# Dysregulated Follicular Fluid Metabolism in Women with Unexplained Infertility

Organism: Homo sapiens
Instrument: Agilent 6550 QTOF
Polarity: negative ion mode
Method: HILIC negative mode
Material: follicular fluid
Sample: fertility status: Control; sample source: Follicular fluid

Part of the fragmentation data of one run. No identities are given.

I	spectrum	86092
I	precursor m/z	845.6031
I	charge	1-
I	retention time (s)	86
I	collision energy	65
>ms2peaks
{168.0397, 1000}
{283.2584, 119}
{305.2424, 91}
{284.2637, 51}
{303.2286, 46}
{169.0402, 38}

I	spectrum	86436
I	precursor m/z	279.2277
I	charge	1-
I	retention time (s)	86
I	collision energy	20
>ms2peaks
{279.2270, 1000}
{163.0353, 162}
{210.9765, 155}
{192.0360, 141}
{191.0330, 139}
{173.0007, 130}
{162.9868, 104}
{111.9991, 91}
{163.0143, 89}
{235.9915, 86}
{149.0189, 81}
{232.9920, 81}
{190.0270, 68}
{260.9830, 65}
{224.0650, 63}
{202.9916, 61}
{139.8907, 61}
{212.9766, 59}
{231.0001, 49}
{119.0100, 45}
{192.9877, 44}
{110.0316, 42}
{267.0605, 40}
{148.0134, 38}
{263.2368, 35}
{124.8614, 34}
{240.9892, 31}
{252.9887, 27}
{252.0210, 19}

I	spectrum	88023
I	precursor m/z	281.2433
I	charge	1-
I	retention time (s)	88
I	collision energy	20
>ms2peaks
{281.2420, 1000}
{234.9954, 120}
{131.0090, 99}
{111.0090, 80}
{170.0906, 79}
{242.9729, 74}
{198.0120, 70}
{194.9859, 68}
{269.0423, 59}
{221.0814, 59}
{212.9864, 56}
{203.0066, 54}
{173.0552, 52}
{219.1340, 52}
{246.1446, 51}
{264.9847, 50}
{163.0135, 46}
{263.0052, 46}
{214.9851, 45}
{144.9857, 44}
{108.9861, 44}
{222.9757, 43}
{163.1104, 43}
{235.9885, 43}
{216.9865, 40}
{262.9841, 39}
{162.0192, 39}
{225.9767, 38}
{199.0598, 37}
{260.9482, 33}
{134.0168, 31}
{219.0061, 31}
{232.9919, 27}
{237.2204, 21}
{222.9919, 14}
{262.0428, 13}

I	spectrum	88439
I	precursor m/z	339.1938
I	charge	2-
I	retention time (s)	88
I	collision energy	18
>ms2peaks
{339.1926, 1000}
{183.0066, 125}
{341.1916, 74}
{265.1407, 39}
{341.2620, 35}
{134.0209, 24}
{198.0266, 22}
{260.9827, 20}
{342.1911, 20}
{278.9843, 18}
{152.0304, 18}
{177.0258, 18}
{213.1430, 17}
{236.9906, 17}
{340.9768, 17}
{298.9857, 16}
{184.0149, 16}
{133.6856, 15}
{280.9946, 15}
{152.1847, 14}
{107.0570, 14}
{150.4061, 14}
{227.0458, 13}
{269.0194, 13}
{300.9722, 12}
{341.0094, 12}
{241.0704, 12}
{564.6814, 11}
{318.9710, 11}
{171.0014, 11}
{145.3252, 10}
{120.0379, 10}
{290.9337, 10}
{261.0101, 10}
{342.2226, 9}
{211.1585, 9}

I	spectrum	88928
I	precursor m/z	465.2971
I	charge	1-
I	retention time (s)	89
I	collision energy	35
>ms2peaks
{465.2957, 1000}
{421.3889, 54}
{273.9764, 51}
{238.9983, 43}
{308.0027, 39}
{331.2189, 36}
{193.1098, 36}
{341.9919, 33}
{346.9896, 30}
{387.3191, 30}
{285.0127, 29}
{266.9849, 27}
{324.9897, 25}
{242.9848, 24}
{336.9643, 24}
{430.2923, 24}
{449.3905, 24}
{326.9599, 23}
{136.9820, 21}
{303.9761, 20}
{421.2247, 20}
{358.9870, 19}
{405.9652, 19}
{283.1992, 19}
{387.0164, 18}
{406.9831, 18}
{324.0119, 18}
{421.3425, 17}
{305.2280, 17}
{229.9881, 17}
{284.9928, 17}
{448.3759, 17}
{132.9852, 17}
{223.0134, 16}
{169.1173, 16}
{295.0023, 16}

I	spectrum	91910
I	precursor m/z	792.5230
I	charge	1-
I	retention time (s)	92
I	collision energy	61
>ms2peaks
{279.2282, 1000}
{255.2275, 576}
{168.0394, 494}
{281.2415, 242}
{280.2319, 204}
{256.2298, 109}
{282.2451, 57}
{224.0646, 39}
{283.2590, 32}

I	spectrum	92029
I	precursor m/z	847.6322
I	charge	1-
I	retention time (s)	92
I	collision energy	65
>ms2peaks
{168.0392, 1000}
{169.0422, 32}
{283.2601, 30}

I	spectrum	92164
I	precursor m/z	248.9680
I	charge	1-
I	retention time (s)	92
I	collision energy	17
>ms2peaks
{248.9681, 1000}
{159.0194, 30}
{137.0927, 24}
{178.9782, 23}
{181.0327, 15}
{182.9822, 13}
{146.0417, 7}

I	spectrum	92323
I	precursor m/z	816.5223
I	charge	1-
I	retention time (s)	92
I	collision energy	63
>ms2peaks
{168.0389, 1000}
{255.2276, 806}
{279.2274, 685}
{303.2272, 325}
{305.2412, 307}
{281.2430, 198}
{304.2297, 117}
{283.2575, 113}
{224.0654, 103}
{256.2310, 87}
{306.2452, 72}
{169.0419, 55}
{259.2386, 38}
{280.2307, 36}

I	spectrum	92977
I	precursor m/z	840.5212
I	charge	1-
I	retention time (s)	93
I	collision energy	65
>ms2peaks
{168.0391, 1000}
{255.2278, 552}
{303.2278, 306}
{283.2599, 243}
{281.2440, 146}
{256.2303, 124}
{224.0638, 110}
{279.2269, 104}
{305.2430, 80}
{327.2257, 64}
{283.2335, 52}
{152.9926, 40}

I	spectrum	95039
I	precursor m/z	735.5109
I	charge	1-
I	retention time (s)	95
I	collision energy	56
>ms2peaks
{168.0395, 1000}
{687.5327, 33}
{169.0434, 31}

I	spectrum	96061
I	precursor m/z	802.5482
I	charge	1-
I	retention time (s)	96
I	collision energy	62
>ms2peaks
{279.2268, 1000}
{255.2274, 532}
{168.0394, 489}
{281.2424, 274}
{280.2311, 187}
{303.2264, 141}
{224.0648, 112}
{305.2412, 73}
{282.2492, 68}
{306.2470, 51}
{256.2301, 46}
{115.0668, 34}
{304.2356, 32}

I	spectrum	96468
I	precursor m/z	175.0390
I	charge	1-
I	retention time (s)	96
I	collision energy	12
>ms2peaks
{175.0394, 1000}
{101.0036, 357}
{119.0140, 283}
{102.9835, 105}
{120.0120, 104}
{132.9932, 91}
{129.9908, 38}
{145.0119, 33}
{134.0273, 29}
{146.0281, 28}
{128.9963, 23}

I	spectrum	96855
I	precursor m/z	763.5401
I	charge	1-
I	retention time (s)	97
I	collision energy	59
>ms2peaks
{168.0394, 1000}
{255.2269, 59}
{303.2276, 47}
{169.0437, 43}

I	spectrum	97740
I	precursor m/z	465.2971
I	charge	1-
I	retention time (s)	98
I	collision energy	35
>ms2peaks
{465.2953, 1000}
{251.7356, 116}
{255.1821, 100}
{250.9828, 99}
{201.0917, 80}
{422.3690, 78}
{356.9779, 77}
{410.1502, 75}
{229.0123, 74}
{204.9879, 70}
{421.4007, 70}
{340.9639, 69}
{296.0032, 69}
{225.0467, 68}
{257.0092, 67}
{140.9925, 67}
{220.9485, 67}
{256.0912, 64}
{126.0981, 59}
{421.3802, 59}
{216.9372, 58}
{395.1921, 56}
{387.9729, 56}
{290.9689, 55}
{264.9818, 54}
{339.1563, 50}
{368.2692, 49}
{420.9746, 49}
{319.9967, 49}
{237.1077, 49}
{269.9851, 48}
{323.0118, 46}
{378.0963, 45}
{208.0180, 44}
{307.2275, 43}
{352.9822, 42}

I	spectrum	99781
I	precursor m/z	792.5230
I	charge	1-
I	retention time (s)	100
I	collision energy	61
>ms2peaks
{279.2281, 1000}
{255.2283, 539}
{168.0393, 351}
{281.2421, 236}
{280.2315, 195}
{256.2319, 62}
{224.0627, 58}
{282.2477, 56}

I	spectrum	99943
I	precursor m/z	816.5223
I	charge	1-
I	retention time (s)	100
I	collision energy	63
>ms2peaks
{168.0395, 1000}
{279.2281, 837}
{255.2278, 739}
{303.2287, 346}
{305.2427, 337}
{281.2429, 215}
{224.0649, 125}
{283.2609, 123}
{256.2315, 69}
{280.2337, 66}
{304.2305, 62}
{152.9924, 59}
{279.1845, 46}
{306.2468, 41}
{259.2371, 33}

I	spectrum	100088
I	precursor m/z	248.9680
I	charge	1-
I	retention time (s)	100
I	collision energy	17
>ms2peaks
{248.9676, 1000}
{130.9852, 34}
{148.9975, 23}
{233.0026, 20}
{205.1553, 17}
{185.9902, 11}
{183.9821, 11}
{159.0062, 10}
{134.0233, 9}
{190.0483, 6}
{165.9878, 6}

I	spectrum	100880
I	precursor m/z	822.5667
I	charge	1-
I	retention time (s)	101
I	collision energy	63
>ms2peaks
{168.0395, 1000}
{279.2283, 480}
{283.2567, 294}
{281.2433, 280}
{280.2310, 158}
{284.2624, 92}
{282.2454, 92}
{224.0653, 68}
{169.0429, 65}
{255.2278, 60}
{170.0447, 55}
{303.2285, 33}

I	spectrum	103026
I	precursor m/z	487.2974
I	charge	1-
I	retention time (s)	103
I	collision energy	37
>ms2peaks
{283.1062, 1000}
{177.0879, 618}
{370.1876, 503}
{316.9886, 485}
{402.9915, 444}
{300.1337, 435}
{192.9829, 416}
{302.9810, 409}
{314.9955, 406}
{321.0121, 398}
{197.0187, 394}
{115.0442, 385}
{130.9851, 367}
{319.1289, 364}
{275.0724, 362}
{170.9824, 361}
{219.1308, 352}
{349.1010, 346}
{249.9906, 344}
{198.9686, 340}
{136.0341, 333}
{276.9825, 324}
{451.3149, 317}
{310.9669, 317}
{363.9321, 315}
{360.1700, 305}
{339.0040, 297}
{156.0609, 294}
{119.0100, 288}
{112.9729, 283}
{324.2621, 276}
{221.9902, 276}
{178.0840, 270}
{346.9896, 263}
{168.0081, 262}
{323.9759, 261}

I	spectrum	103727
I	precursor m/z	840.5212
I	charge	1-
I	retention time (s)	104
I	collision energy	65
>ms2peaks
{168.0395, 1000}
{255.2281, 588}
{303.2272, 333}
{283.2575, 213}
{281.2456, 176}
{256.2317, 166}
{279.2285, 131}
{224.0641, 75}
{305.2393, 46}
{147.1137, 41}
{149.1282, 41}
{327.2273, 41}
{108.8979, 36}
{329.2420, 36}

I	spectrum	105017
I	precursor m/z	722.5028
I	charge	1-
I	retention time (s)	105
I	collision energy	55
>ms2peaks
{168.0388, 1000}
{279.2260, 449}
{303.2279, 301}
{280.2284, 142}
{140.0067, 134}
{239.2294, 106}
{304.2274, 97}
{196.0330, 91}
{259.2363, 60}
{163.0085, 57}
{196.2123, 55}
{179.0298, 52}
{418.2714, 50}
{436.2736, 45}
{305.2395, 43}
{265.1412, 43}
{702.3889, 42}
{183.0992, 41}
{168.0058, 40}
{124.9951, 38}
{269.9968, 38}
{419.9539, 37}
{391.9866, 36}
{389.9937, 35}
{420.9687, 34}
{226.1759, 33}
{537.0091, 32}
{267.2539, 32}
{338.9803, 31}
{457.9747, 31}

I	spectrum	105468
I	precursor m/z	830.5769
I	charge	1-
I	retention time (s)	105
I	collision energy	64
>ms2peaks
{168.0398, 1000}
{279.2270, 246}
{283.2596, 109}
{128.0079, 57}
{281.2417, 52}
{169.0413, 50}
{331.2579, 49}
{305.2382, 46}
{280.2297, 41}
{303.2252, 37}

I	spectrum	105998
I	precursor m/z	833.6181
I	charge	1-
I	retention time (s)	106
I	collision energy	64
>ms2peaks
{168.0389, 1000}
{169.0431, 43}
{279.2281, 38}

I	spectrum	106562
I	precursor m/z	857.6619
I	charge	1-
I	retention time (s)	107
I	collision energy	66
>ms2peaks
{168.0390, 1000}
{169.0414, 66}
{279.2256, 42}

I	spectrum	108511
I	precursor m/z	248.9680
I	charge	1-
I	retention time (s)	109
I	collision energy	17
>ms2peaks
{248.9682, 1000}
{249.0501, 7}

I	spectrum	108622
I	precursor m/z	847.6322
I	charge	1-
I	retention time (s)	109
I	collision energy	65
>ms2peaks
{168.0395, 1000}
{169.0422, 63}

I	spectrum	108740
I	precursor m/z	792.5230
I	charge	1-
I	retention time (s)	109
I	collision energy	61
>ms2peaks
{279.2281, 1000}
{255.2277, 741}
{168.0391, 531}
{281.2428, 284}
{280.2311, 228}
{256.2307, 89}
{224.0650, 79}
{282.2441, 59}

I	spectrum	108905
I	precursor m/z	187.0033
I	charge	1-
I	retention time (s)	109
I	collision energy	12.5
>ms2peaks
{107.0477, 1000}
{108.0499, 124}
{187.0030, 124}
{109.0275, 89}
{145.0605, 30}

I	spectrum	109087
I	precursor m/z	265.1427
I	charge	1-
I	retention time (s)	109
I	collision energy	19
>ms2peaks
{265.1414, 1000}
{178.9870, 93}
{218.0704, 56}
{197.0144, 45}
{166.0568, 37}
{184.9223, 30}
{162.0125, 24}
{228.9596, 21}
{193.0816, 20}
{177.1466, 19}

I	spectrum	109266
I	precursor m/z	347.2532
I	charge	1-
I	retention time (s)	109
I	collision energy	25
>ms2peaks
{149.0469, 1000}
{269.1507, 870}
{118.0165, 847}
{248.9677, 692}
{198.9971, 655}
{203.0760, 620}
{125.9960, 547}
{306.9685, 509}
{101.0082, 454}
{329.1296, 448}
{329.2222, 408}
{270.1493, 401}
{238.0792, 394}
{307.9836, 351}
{119.0138, 346}
{303.2057, 311}
{166.0554, 288}
{136.1121, 217}
{100.9885, 214}
{191.1793, 202}
{152.8842, 193}
{269.1111, 169}
{121.0241, 131}
{238.9988, 131}
{244.9786, 95}
{200.1146, 59}

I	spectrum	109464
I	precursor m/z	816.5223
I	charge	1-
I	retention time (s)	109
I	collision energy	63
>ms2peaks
{168.0395, 1000}
{279.2278, 636}
{255.2282, 548}
{305.2420, 273}
{303.2275, 231}
{281.2436, 131}
{283.2586, 97}
{256.2319, 74}
{224.0646, 63}
{259.2380, 58}
{304.2314, 55}
{152.9919, 52}
{280.2305, 42}
{306.2484, 34}

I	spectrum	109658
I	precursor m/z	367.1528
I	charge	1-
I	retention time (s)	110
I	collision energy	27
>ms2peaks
{367.1525, 1000}
{311.1637, 18}
{149.0936, 17}
{338.9871, 11}
{211.0169, 10}
{183.0074, 10}
{312.1656, 10}
{178.9833, 10}
{108.9865, 10}
{119.0445, 9}
{297.2732, 9}
{140.9138, 9}
{266.9730, 8}
{153.0091, 8}
{311.1142, 7}
{190.9855, 7}
{158.9477, 7}
{179.1544, 7}
{328.9162, 6}
{229.0049, 5}
{206.1277, 5}

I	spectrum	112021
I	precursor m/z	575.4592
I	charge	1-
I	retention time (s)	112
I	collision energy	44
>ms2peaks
{557.4467, 1000}
{297.2391, 937}
{277.2127, 727}
{279.2251, 647}
{575.4576, 565}
{281.2455, 407}
{558.4531, 368}
{559.4664, 304}
{171.0982, 291}
{223.1277, 264}
{295.2225, 242}
{183.0981, 233}
{373.3393, 231}
{462.3902, 208}
{515.4683, 186}
{560.4642, 174}
{513.4332, 171}
{228.9770, 158}
{495.4475, 149}
{263.2256, 145}
{285.2168, 145}
{153.0837, 144}
{367.1501, 144}
{307.2509, 143}
{293.2067, 142}
{539.4476, 141}
{225.1297, 137}
{560.5192, 133}
{539.4280, 133}
{303.1996, 127}
{513.4563, 126}
{172.0957, 125}
{419.9685, 125}
{405.3209, 125}
{221.2232, 123}
{445.3564, 122}

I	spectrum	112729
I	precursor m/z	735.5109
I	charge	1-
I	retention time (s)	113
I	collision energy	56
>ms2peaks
{168.0397, 1000}
{169.0434, 31}

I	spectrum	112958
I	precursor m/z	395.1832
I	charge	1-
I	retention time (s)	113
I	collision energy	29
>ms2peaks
{395.1845, 1000}
{339.1929, 86}
{206.0045, 68}
{343.2195, 51}
{335.9742, 49}
{197.0961, 48}
{377.2979, 45}
{112.9805, 45}
{376.9670, 41}
{325.2104, 38}
{152.9893, 37}
{183.0011, 35}
{234.9920, 35}
{327.9877, 34}
{369.2715, 33}
{280.2306, 32}
{255.2314, 32}
{212.0377, 32}
{125.0562, 31}
{268.1412, 31}
{353.2441, 30}
{113.0581, 28}
{149.0126, 28}
{190.0051, 27}
{191.0000, 27}
{275.9932, 26}
{318.1302, 25}
{210.0165, 25}
{316.1840, 24}
{232.9813, 24}
{379.3177, 22}
{266.0293, 22}
{166.0909, 22}
{244.9744, 21}
{354.9944, 20}
{121.0663, 20}

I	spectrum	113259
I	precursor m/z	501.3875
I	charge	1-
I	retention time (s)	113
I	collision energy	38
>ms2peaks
{485.3885, 1000}
{486.4007, 450}
{483.3800, 295}
{441.4016, 262}
{279.2268, 240}
{487.4033, 217}
{501.3842, 188}
{441.3763, 151}
{457.3964, 147}
{459.4136, 144}
{440.3831, 138}
{363.2883, 132}
{467.3818, 123}
{251.1978, 105}
{250.1856, 103}
{128.0808, 98}
{169.1203, 87}
{442.4085, 84}
{242.0329, 78}
{195.1349, 77}
{289.2076, 77}
{439.3897, 76}
{367.1528, 76}
{157.0845, 75}
{221.1506, 74}
{430.3655, 71}
{205.1905, 71}
{167.1096, 70}
{484.3752, 69}
{246.0104, 68}
{169.1550, 66}
{458.4111, 65}
{119.0103, 65}
{479.9611, 65}
{284.9923, 61}
{310.0280, 61}

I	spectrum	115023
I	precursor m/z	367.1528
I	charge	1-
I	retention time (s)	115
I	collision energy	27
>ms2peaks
{367.1533, 1000}
{315.9974, 33}
{227.0255, 27}
{164.0620, 16}
{280.0147, 13}
{162.0059, 11}
{257.0760, 10}
{239.1494, 8}
{217.9981, 8}
{166.9960, 7}

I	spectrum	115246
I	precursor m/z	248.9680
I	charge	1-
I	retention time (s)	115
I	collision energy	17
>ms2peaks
{248.9677, 1000}
{228.9837, 30}
{154.9891, 13}

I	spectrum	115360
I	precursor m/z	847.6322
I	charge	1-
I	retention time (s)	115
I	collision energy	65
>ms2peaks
{168.0395, 1000}
{169.0419, 44}
